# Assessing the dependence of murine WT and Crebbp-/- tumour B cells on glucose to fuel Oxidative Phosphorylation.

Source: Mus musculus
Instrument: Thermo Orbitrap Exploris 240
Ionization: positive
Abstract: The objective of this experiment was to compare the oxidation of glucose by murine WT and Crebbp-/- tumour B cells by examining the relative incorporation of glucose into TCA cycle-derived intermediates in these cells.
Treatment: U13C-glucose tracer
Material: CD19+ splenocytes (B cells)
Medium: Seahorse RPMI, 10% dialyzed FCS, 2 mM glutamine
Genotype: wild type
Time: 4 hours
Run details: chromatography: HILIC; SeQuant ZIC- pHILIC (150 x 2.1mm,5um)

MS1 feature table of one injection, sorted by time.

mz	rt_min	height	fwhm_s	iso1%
486.281	8.04	1.5e5	10	29
855.841	8.04	9.7e4	7	-
309.089	8.04	8.8e4	11	-
308.102	8.04	6.5e4	6	-
374.037	8.04	6.4e4	13	-
179.048	8.04	5.6e4	7	-
311.101	8.04	4.7e4	11	-
587.750	8.04	4.6e4	7	-
541.161	8.06	5.4e5	12	22
144.982	8.06	1.5e5	19	-
563.143	8.06	1.2e5	11	-
301.143	8.06	8.8e4	9	-
88.048	8.06	6.3e4	7	-
674.150	8.06	6.2e4	13	-
306.075	8.07	1.5e5	12	-
615.175	8.07	1.4e5	7	27
637.157	8.07	1.2e5	7	-
346.038	8.07	7.0e4	7	-
345.084	8.07	6.5e4	16	-
557.126	8.07	5.7e4	13	-
105.067	8.07	5.3e4	11	-
335.090	8.07	5.2e4	9	-
352.055	8.09	2.5e5	13	-
313.108	8.09	2.3e5	9	-
109.076	8.09	7.2e4	109	-
752.249	8.09	6.7e4	7	-
252.049	8.09	6.5e4	26	-
216.159	8.09	5.5e4	45	-
316.285	8.09	4.8e4	84	-
290.087	8.09	4.4e4	7	-
212.103	8.10	5.3e5	4	-
212.105	8.10	2.1e5	19	-
346.047	8.10	1.6e5	11	-
80.037	8.10	5.2e4	53	-
317.154	8.12	7.5e4	19	-
177.033	8.12	7.4e4	11	-
104.073	8.12	6.5e4	8	-
477.114	8.12	6.2e4	9	-
311.090	8.12	5.4e4	10	-
541.149	8.12	5.3e4	24	-
543.156	8.12	4.6e4	12	-
361.183	8.12	4.5e4	6	-
502.728	8.12	4.4e4	4	-
106.050	8.13	2.9e5	4	-
151.070	8.13	1.3e5	4	-
329.005	8.13	1.1e5	395	-
212.138	8.13	1.0e5	22	-
212.112	8.13	6.3e4	33	-
86.097	8.13	5.0e4	6	-
499.096	8.13	4.3e4	4	-
148.055	8.15	1.0e5	12	-
856.142	8.15	6.4e4	8	-
148.052	8.15	4.5e4	6	-
506.205	8.15	4.4e4	13	-
212.088	8.16	6.1e5	16	-
148.056	8.16	2.2e5	6	-
493.091	8.16	1.1e5	9	-
238.107	8.16	8.1e4	19	-
855.741	8.16	7.2e4	6	-
123.055	8.16	6.8e4	36	-
211.057	8.16	6.2e4	15	-
405.173	8.16	5.0e4	35	-
207.998	8.16	4.9e4	13	-
85.029	8.16	4.3e4	6	-
106.050	8.18	5.2e5	4	-
544.149	8.18	1.4e5	10	-
355.043	8.18	1.1e5	13	-
109.060	8.18	5.5e4	8	-
492.238	8.18	4.9e4	31	-
237.076	8.18	4.3e4	23	-
212.089	8.20	6.6e5	22	-
192.024	8.20	6.3e5	12	7
76.039	8.20	2.9e5	8	-
170.042	8.20	2.6e5	7	-
317.083	8.20	2.6e5	8	14
403.112	8.20	2.4e5	13	22
151.071	8.20	2.4e5	6	19
361.060	8.20	1.4e5	9	-
397.095	8.20	1.1e5	16	-
304.595	8.20	8.6e4	11	-
587.249	8.20	8.5e4	9	-
356.185	8.20	7.9e4	8	-
290.072	8.20	7.8e4	12	-
381.118	8.20	6.5e4	13	-
131.034	8.20	6.4e4	11	-
464.136	8.20	5.9e4	6	-
173.117	8.20	4.8e4	7	-
389.113	8.20	4.5e4	6	-
424.139	8.20	4.5e4	9	-
333.061	8.21	2.9e5	10	19
216.063	8.21	2.6e5	7	-
226.038	8.21	1.9e5	11	-
295.114	8.21	1.4e5	6	-
317.096	8.21	1.2e5	8	-
530.271	8.21	1.1e5	8	-
107.053	8.21	9.0e4	7	-
528.171	8.21	8.8e4	10	-
380.174	8.21	7.2e4	28	-
550.153	8.21	6.4e4	10	-
566.131	8.21	5.9e4	9	-
197.154	8.21	4.8e4	13	-
195.138	8.21	4.7e4	37	-
315.586	8.21	4.6e4	8	-
425.188	8.21	4.5e4	26	-
312.055	8.21	4.4e4	6	-
78.046	8.21	4.4e4	6	-
118.061	8.23	8.5e5	4	11
480.114	8.23	2.5e5	7	24
148.063	8.23	2.5e5	9	-
339.078	8.23	1.6e5	9	35
149.058	8.23	1.4e5	9	-
168.069	8.23	1.4e5	17	-
502.096	8.23	1.2e5	7	-
212.053	8.23	1.1e5	20	-
449.133	8.23	6.8e4	10	-
149.067	8.23	6.0e4	10	-
148.035	8.23	5.7e4	5	-
400.104	8.23	5.7e4	6	-
329.280	8.23	5.5e4	56	-
114.066	8.23	5.0e4	7	-
437.126	8.23	4.8e4	8	-
225.185	8.23	4.4e4	10	-
381.130	8.24	1.6e5	10	-
238.045	8.24	1.5e5	7	-
339.065	8.24	1.4e5	9	-
148.065	8.24	1.0e5	10	-
427.152	8.24	9.0e4	12	-
148.054	8.24	7.9e4	9	-
855.541	8.24	5.8e4	7	-
125.071	8.24	5.0e4	26	-
308.197	8.24	4.4e4	9	-
243.134	8.24	4.4e4	20	-
227.034	8.26	1.7e5	17	-
151.131	8.26	4.3e4	22	-
309.129	8.27	6.0e4	7	-
102.091	8.27	4.5e4	39	-
179.064	8.27	4.5e4	40	-
329.149	8.29	5.4e5	8	12
353.109	8.29	6.9e4	7	-
249.016	8.29	6.3e4	8	-
331.111	8.29	4.8e4	4	-
214.006	8.29	4.5e4	20	-
258.153	8.29	4.4e4	27	-
233.038	8.29	4.3e4	7	-
178.123	8.30	2.0e5	28	-
375.091	8.30	7.6e4	5	-
446.169	8.32	3.4e5	9	12
447.161	8.32	2.0e5	8	-
220.133	8.32	9.2e4	241	-
85.076	8.32	6.1e4	30	-
184.068	8.33	3.2e5	5	-
656.253	8.33	2.7e5	7	23
461.139	8.33	2.5e5	9	-
511.733	8.33	1.0e5	7	-
226.107	8.33	5.6e4	24	-
168.113	8.33	4.3e4	50	-
184.065	8.35	1.3e5	8	-
325.610	8.35	1.1e5	7	-
228.037	8.35	9.7e4	7	-
495.121	8.35	9.1e4	6	-
184.082	8.35	7.8e4	4	-
513.139	8.35	7.4e4	6	-
184.107	8.35	5.9e4	7	-
431.154	8.35	5.1e4	5	-
242.158	8.35	4.6e4	36	-
72.081	8.35	4.3e4	31	-
417.143	8.37	4.3e5	7	13
382.201	8.37	3.1e5	42	-
427.106	8.37	2.6e5	6	-
284.033	8.37	2.3e5	10	-
263.050	8.37	1.9e5	8	-
311.599	8.37	1.3e5	4	-
222.029	8.37	1.2e5	8	-
125.000	8.37	7.5e4	9	-
86.097	8.37	7.2e4	14	-
606.249	8.37	6.5e4	6	-
370.186	8.37	5.4e4	48	-
156.042	8.37	5.3e4	6	-
201.112	8.37	5.2e4	53	-
491.157	8.37	5.0e4	8	-
235.077	8.37	4.5e4	64	-
473.139	8.38	3.6e5	7	18
185.071	8.38	1.8e5	9	-
389.121	8.38	1.2e5	6	-
615.262	8.38	4.8e4	7	-
425.045	8.38	4.5e4	10	-
587.750	8.38	4.3e4	47	-
361.075	8.40	1.9e5	9	-
339.093	8.40	1.4e5	7	-
246.156	8.40	1.0e5	8	-
327.010	8.40	8.6e4	6	-
355.058	8.40	7.2e4	7	-
315.123	8.40	6.2e4	143	-
419.316	8.40	5.3e4	15	-
312.326	8.40	5.0e4	8	-
172.153	8.40	4.9e4	7	-
159.076	8.40	4.7e4	7	-
366.024	8.40	4.6e4	9	-
88.039	8.41	9.1e5	5	6
184.068	8.41	3.9e5	7	-
